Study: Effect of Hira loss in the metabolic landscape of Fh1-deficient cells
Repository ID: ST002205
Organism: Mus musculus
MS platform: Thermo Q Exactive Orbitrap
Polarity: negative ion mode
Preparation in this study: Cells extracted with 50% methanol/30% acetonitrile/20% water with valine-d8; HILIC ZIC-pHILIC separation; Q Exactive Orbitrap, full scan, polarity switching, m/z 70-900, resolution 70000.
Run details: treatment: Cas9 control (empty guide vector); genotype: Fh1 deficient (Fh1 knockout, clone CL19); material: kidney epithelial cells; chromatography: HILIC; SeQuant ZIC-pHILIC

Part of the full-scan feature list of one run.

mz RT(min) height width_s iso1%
161.057 7.92 2.0e5 15 -
399.133 7.92 1.9e5 19 -
441.001 7.92 1.1e5 29 -
325.157 7.92 7.2e4 53 -
272.063 7.94 9.8e4 19 -
286.913 7.94 9.5e4 16 -
219.187 7.96 8.5e4 11 -
377.143 8.00 3.3e5 47 -
239.060 8.00 1.6e5 81 -
233.078 8.00 1.1e5 12 -
302.001 8.00 8.2e4 22 -
206.047 8.02 2.3e5 31 -
235.954 8.02 1.7e5 18 -
102.038 8.02 8.2e4 45 -
108.022 8.02 7.2e4 34 -
194.906 8.04 2.2e5 30 -
232.925 8.04 1.7e5 21 -
444.200 8.04 1.2e5 19 -
254.883 8.04 1.2e5 21 -
328.156 8.04 1.1e5 64 -
262.145 8.04 8.8e4 26 -
421.170 8.04 8.6e4 36 -
125.900 8.06 2.4e5 36 -
343.064 8.06 2.4e5 19 -
173.958 8.06 1.5e5 16 -
252.885 8.06 1.2e5 16 -
355.098 8.06 1.2e5 24 -
250.037 8.06 1.2e5 41 -
198.955 8.06 9.2e4 44 -
176.818 8.06 8.7e4 58 -
166.045 8.06 7.8e4 58 -
312.973 8.06 7.6e4 27 -
154.948 8.08 2.3e5 18 -
174.955 8.08 9.2e4 16 -
170.046 8.08 8.2e4 50 -
411.091 8.12 7.7e4 18 -
266.741 8.14 1.7e5 41 -
369.100 8.14 7.6e4 14 -
253.087 8.16 5.4e5 82 8
268.740 8.16 1.4e5 42 -
106.041 8.16 1.2e5 10 -
178.816 8.18 1.3e5 48 -
245.115 8.19 4.8e5 16 14
192.052 8.21 3.3e5 12 -
245.054 8.21 9.4e4 6 -
141.056 8.21 6.9e4 52 -
129.092 8.23 9.8e5 97 -
202.084 8.23 1.7e5 15 -
166.062 8.23 1.2e5 47 -
219.187 8.23 8.4e4 10 -
78.958 8.25 1.2e5 8 -
456.132 8.25 7.1e4 8 -
71.014 8.27 6.2e5 8 -
419.011 8.29 1.5e5 14 -
231.043 8.29 7.2e4 16 -
368.125 8.31 7.4e5 39 -
784.152 8.31 1.8e5 12 -
95.976 8.31 1.4e5 10 -
327.109 8.31 1.0e5 30 -
317.125 8.31 8.0e4 50 -
155.072 8.33 9.2e4 64 -
215.025 8.35 7.6e4 7 -
188.068 8.37 7.3e4 17 -
232.094 8.39 3.2e5 30 -
447.100 8.39 1.0e5 17 -
164.036 8.41 2.8e5 75 -
178.072 8.41 1.7e5 21 -
473.240 8.41 1.5e5 29 -
601.234 8.41 1.4e5 20 -
127.051 8.41 1.2e5 50 -
239.023 8.41 1.0e5 19 -
298.990 8.41 8.5e4 17 -
344.099 8.41 8.3e4 15 -
87.009 8.43 6.9e5 58 -
80.965 8.43 3.7e5 115 -
125.900 8.43 2.5e5 19 -
300.113 8.43 1.6e5 21 -
107.050 8.43 1.1e5 49 -
148.991 8.43 8.0e4 20 -
307.115 8.43 7.1e4 14 -
120.046 8.43 7.1e4 50 -
283.030 8.45 9.7e5 36 7
379.126 8.45 1.2e5 26 -
248.058 8.45 9.4e4 19 -
463.094 8.47 5.2e5 19 17
360.012 8.47 4.4e5 27 -
438.985 8.47 2.6e5 17 -
224.791 8.47 1.8e5 65 -
353.110 8.47 1.5e5 23 -
462.098 8.47 1.5e5 17 -
158.054 8.47 1.2e5 38 -
309.103 8.47 1.1e5 24 -
325.185 8.47 1.0e5 55 -
320.030 8.47 8.3e4 19 -
381.104 8.47 8.0e4 17 -
99.022 8.47 8.0e4 12 -
273.121 8.48 5.8e5 15 9
80.917 8.48 3.5e5 55 -
180.060 8.48 3.1e5 39 -
541.072 8.48 1.5e5 25 -
155.002 8.48 1.4e5 64 -
166.062 8.48 1.2e5 10 -
174.947 8.48 1.1e5 34 -
196.098 8.48 9.5e4 9 -
221.150 8.48 7.4e4 52 -
85.029 8.50 5.7e5 57 -
73.029 8.50 4.6e5 100 -
74.024 8.50 2.3e5 9 -
406.173 8.50 1.1e5 19 -
219.165 8.50 1.1e5 9 -
363.005 8.50 1.1e5 13 -
271.083 8.50 1.0e5 42 -
371.127 8.50 9.5e4 22 -
549.185 8.50 8.1e4 17 -
169.850 8.50 8.0e4 19 -
523.061 8.50 7.2e4 10 -
204.056 8.50 7.0e4 5 -
417.189 8.52 5.2e5 42 26
282.034 8.52 2.8e5 36 -
362.009 8.52 2.4e5 30 -
256.087 8.52 1.7e5 53 -
140.011 8.52 1.7e5 39 -
210.081 8.52 1.6e5 34 -
427.127 8.52 1.6e5 21 -
336.131 8.52 1.1e5 24 -
272.115 8.52 1.0e5 13 -
247.138 8.52 9.8e4 13 -
419.157 8.52 7.9e4 15 -
383.119 8.52 7.8e4 12 -
237.092 8.52 7.1e4 18 -
418.173 8.54 3.4e5 43 -
222.792 8.54 2.4e5 123 -
141.003 8.54 2.3e5 40 -
126.905 8.54 9.7e4 47 -
270.100 8.54 8.5e4 59 -
508.220 8.54 7.9e4 20 -
103.999 8.56 9.0e5 198 -
229.072 8.56 5.9e5 97 -
393.134 8.56 3.3e5 10 -
85.029 8.58 6.2e5 7 -
240.088 8.58 2.7e5 114 -
125.900 8.58 2.0e5 8 -
83.014 8.58 1.7e5 53 -
225.062 8.58 9.5e4 22 -
208.098 8.58 8.5e4 15 -
285.099 8.58 7.6e4 59 -
71.014 8.60 9.4e5 8 -
243.088 8.60 4.8e5 71 -
222.062 8.60 2.2e5 50 -
311.169 8.60 1.5e5 38 -
319.071 8.60 1.3e5 39 -
277.109 8.60 1.2e5 10 -
194.083 8.60 8.5e4 63 -
406.903 8.60 7.8e4 14 -
136.992 8.62 9.7e5 67 -
445.084 8.62 7.3e5 28 18
211.084 8.62 6.4e5 15 -
265.149 8.62 5.3e5 44 -
80.917 8.62 4.8e5 22 -
310.130 8.62 4.6e5 50 21
78.919 8.62 4.1e5 59 -
149.046 8.62 2.7e5 46 -
308.058 8.62 2.5e5 28 -
307.095 8.62 2.4e5 16 -
159.030 8.62 2.3e5 90 -
172.993 8.62 2.1e5 58 -
178.018 8.62 1.5e5 8 -
257.067 8.62 1.5e5 39 -
549.174 8.62 1.3e5 20 -
540.227 8.62 1.2e5 7 -
110.976 8.62 1.2e5 29 -
419.176 8.62 1.1e5 23 -
328.141 8.62 1.0e5 12 -
402.089 8.62 9.8e4 13 -
173.001 8.62 8.5e4 9 -
275.093 8.62 8.5e4 6 -
196.062 8.62 7.7e4 9 -
368.156 8.62 7.4e4 10 -
74.025 8.64 8.1e5 12 -
259.092 8.64 7.9e5 13 -
300.131 8.64 5.2e5 14 -
74.530 8.64 5.1e5 15 -
280.104 8.64 4.2e5 15 -
245.096 8.64 3.3e5 12 -
444.087 8.64 2.7e5 21 -
91.778 8.64 2.5e5 28 -
486.165 8.64 2.5e5 13 -
194.119 8.64 1.8e5 33 -
367.130 8.64 1.7e5 27 -
141.092 8.64 1.5e5 129 -
470.180 8.64 1.5e5 9 -
99.009 8.64 1.4e5 129 -
353.110 8.64 1.3e5 20 -
137.987 8.64 1.2e5 42 -
468.154 8.64 1.1e5 7 -
522.200 8.64 1.0e5 32 -
148.034 8.64 1.0e5 20 -
210.077 8.64 9.0e4 72 -
244.120 8.66 2.9e5 49 -
385.117 8.66 2.8e5 23 -
308.116 8.66 2.7e5 13 -
386.183 8.66 1.9e5 56 -
254.104 8.66 1.8e5 77 -
239.093 8.66 1.7e5 81 -
401.077 8.66 1.3e5 24 -
255.088 8.66 1.0e5 17 -
258.099 8.66 9.3e4 24 -
171.020 8.66 8.3e4 38 -
311.110 8.68 7.7e5 14 -
292.017 8.68 6.0e5 17 -
220.147 8.68 5.1e5 554 -
282.099 8.68 3.1e5 81 -
376.093 8.68 2.8e5 17 -
375.155 8.68 2.6e5 12 -
296.115 8.68 2.3e5 53 -
188.093 8.68 2.3e5 28 -
242.104 8.68 2.2e5 39 -
196.029 8.68 1.7e5 10 -
118.058 8.68 1.5e5 7 -
174.077 8.68 1.4e5 38 -
342.135 8.68 1.4e5 47 -
118.018 8.68 1.3e5 8 -
127.040 8.68 1.2e5 12 -
391.149 8.68 1.0e5 38 -
266.152 8.68 1.0e5 36 -
188.057 8.68 8.6e4 37 -
485.169 8.68 7.9e4 12 -
344.151 8.70 1.2e5 18 -
212.055 8.70 9.8e4 7 -
80.012 8.70 9.3e4 62 -
158.044 8.70 9.2e4 12 -
312.146 8.70 8.9e4 45 -
385.151 8.70 7.5e4 20 -
119.048 8.72 2.7e5 14 -
340.071 8.72 1.9e5 16 -
397.117 8.72 1.7e5 10 -
217.072 8.72 1.0e5 56 -
328.126 8.72 9.8e4 8 -
261.114 8.72 8.6e4 15 -
204.056 8.72 7.2e4 20 -
123.902 8.73 6.8e5 70 -
390.145 8.73 5.9e5 40 -
382.105 8.73 2.2e5 20 -
200.054 8.73 2.0e5 17 -
95.014 8.73 2.0e5 48 -
261.984 8.73 1.0e5 36 -
147.030 8.75 1.0e6 56 -
383.101 8.75 8.5e5 25 -
546.174 8.75 7.6e5 24 -
131.035 8.75 7.5e5 59 -
277.034 8.75 6.5e5 30 -
125.900 8.75 2.9e5 17 -
205.053 8.75 2.7e5 42 -
461.161 8.75 1.7e5 43 -
249.150 8.75 1.5e5 38 -
97.030 8.75 1.5e5 59 -
330.123 8.75 1.4e5 17 -
239.112 8.75 1.3e5 80 -
167.054 8.75 1.3e5 52 -
312.114 8.75 1.1e5 20 -
449.168 8.75 1.0e5 13 -
166.041 8.75 7.9e4 10 -
370.125 8.77 4.8e5 42 -
293.011 8.77 3.0e5 6 -
217.026 8.77 1.9e5 15 -
307.085 8.77 1.2e5 10 -
126.056 8.77 8.9e4 63 -
322.096 8.77 7.7e4 10 -
180.067 8.79 2.7e5 5 -
178.844 8.79 2.0e5 5 -
180.841 8.79 1.8e5 6 -
183.083 8.79 1.7e5 7 -
79.956 8.79 1.4e5 6 -
323.080 8.79 1.2e5 15 -
121.041 8.79 1.0e5 5 -
102.028 8.79 8.8e4 14 -
96.970 8.81 9.2e5 18 -
72.993 8.81 1.9e5 34 -
114.028 8.81 1.3e5 12 -
120.038 8.81 1.0e5 13 -
174.049 8.81 9.7e4 39 -
211.002 8.81 8.3e4 8 -
384.105 8.83 1.5e5 16 -
110.000 8.83 1.3e5 8 -
265.048 8.83 1.2e5 3 -
167.054 8.83 1.2e5 18 -
271.120 8.83 7.9e4 15 -
126.905 8.83 7.8e4 22 -
149.061 8.83 7.8e4 6 -
237.092 8.83 7.4e4 9 -
313.052 8.83 7.0e4 12 -
308.099 8.85 9.3e5 24 12
382.049 8.85 6.6e5 9 -
124.002 8.85 6.5e5 5 -
555.156 8.85 2.5e5 16 -
177.041 8.85 1.0e5 25 -
130.096 8.85 8.6e4 9 -
266.152 8.85 6.9e4 8 -
85.029 8.87 5.8e5 32 -
436.114 8.87 2.8e5 18 -
141.020 8.87 2.1e5 46 -
230.076 8.87 9.7e4 7 -
482.093 8.87 9.4e4 5 -
197.056 8.87 8.8e4 18 -
198.955 8.87 7.3e4 7 -
364.038 8.87 7.0e4 7 -
297.973 8.89 5.0e5 16 -
585.126 8.89 2.6e5 12 -
259.083 8.89 2.2e5 35 -
125.025 8.89 1.8e5 53 -
251.166 8.89 1.7e5 17 -
554.159 8.89 1.6e5 10 -
249.171 8.89 1.5e5 16 -
202.073 8.89 1.1e5 13 -
290.089 8.89 8.2e4 8 -
415.104 8.89 7.9e4 6 -
486.024 8.89 7.8e4 12 -
169.066 8.89 7.5e4 12 -
107.934 8.89 7.1e4 17 -
342.084 8.91 7.6e4 13 -
271.005 8.93 6.1e5 15 -
433.114 8.93 2.0e5 10 -
74.991 8.93 1.6e5 82 -
710.141 8.93 8.7e4 6 -
123.902 8.95 7.1e5 7 -
305.075 8.95 6.2e5 20 -
236.174 8.95 3.8e5 553 -
306.067 8.95 3.7e5 18 -
492.121 8.95 2.7e5 14 -
624.068 8.95 2.5e5 8 -
92.022 8.95 1.3e5 14 -
155.108 8.95 1.2e5 10 -
178.840 8.95 9.6e4 18 -
148.044 8.95 7.4e4 23 -
499.053 8.97 7.1e5 9 8
124.014 8.97 6.3e5 16 -
123.971 8.97 3.7e5 8 -
278.982 8.97 2.1e5 12 -
106.981 8.97 1.6e5 14 -
112.040 8.97 1.4e5 6 -
84.009 8.98 6.9e5 153 -
79.956 8.98 4.1e5 18 -
164.000 8.98 2.3e5 10 -
749.082 8.98 1.8e5 7 -
460.111 8.98 1.5e5 7 -
99.045 8.98 1.3e5 31 -
205.160 8.98 1.2e5 9 -
521.035 8.98 1.2e5 9 -
194.050 8.98 9.8e4 13 -
79.957 9.00 6.8e5 13 -
206.011 9.00 1.2e5 5 -
166.023 9.00 1.1e5 6 -
123.009 9.00 9.3e4 13 -
125.005 9.02 6.9e5 14 -
127.007 9.02 1.8e5 7 -
756.155 9.02 1.3e5 8 -
353.090 9.02 9.1e4 9 -
78.958 9.02 8.4e4 22 -
286.061 9.04 2.7e5 15 -
631.141 9.04 2.2e5 13 -
310.115 9.04 1.4e5 13 -
194.083 9.04 1.1e5 8 -
133.014 9.04 1.0e5 42 -
153.092 9.04 9.4e4 3 -
121.041 9.04 8.5e4 46 -
506.126 9.06 3.4e5 12 -
216.060 9.06 1.5e5 10 -
306.087 9.06 1.4e5 20 -
154.062 9.08 6.3e5 3 -
123.972 9.08 2.1e5 12 -
214.072 9.08 1.5e5 6 -
637.196 9.08 7.7e4 7 -
436.160 9.10 4.6e5 12 28
215.093 9.10 2.5e5 43 -
203.057 9.10 2.2e5 15 -
297.048 9.10 1.9e5 185 -
268.104 9.10 1.4e5 6 -
148.041 9.10 1.2e5 50 -
592.199 9.10 1.2e5 8 -
346.128 9.10 9.6e4 9 -
228.052 9.10 9.1e4 7 -
260.130 9.10 7.4e4 14 -
227.093 9.12 3.4e5 107 -
341.151 9.12 2.9e5 14 -
328.117 9.12 2.6e5 13 -
299.119 9.12 2.0e5 9 -
638.215 9.12 1.9e5 9 -
239.112 9.12 1.7e5 16 -
78.958 9.12 1.7e5 10 -
111.009 9.12 1.6e5 39 -
224.093 9.12 1.4e5 36 -
227.202 9.12 1.2e5 20 -
326.125 9.12 1.2e5 8 -
223.134 9.12 1.0e5 5 -
693.263 9.12 9.1e4 7 -
186.078 9.12 9.0e4 14 -
763.228 9.12 8.8e4 5 -
364.093 9.12 8.5e4 7 -
277.060 9.12 8.3e4 5 -
506.219 9.12 8.2e4 6 -
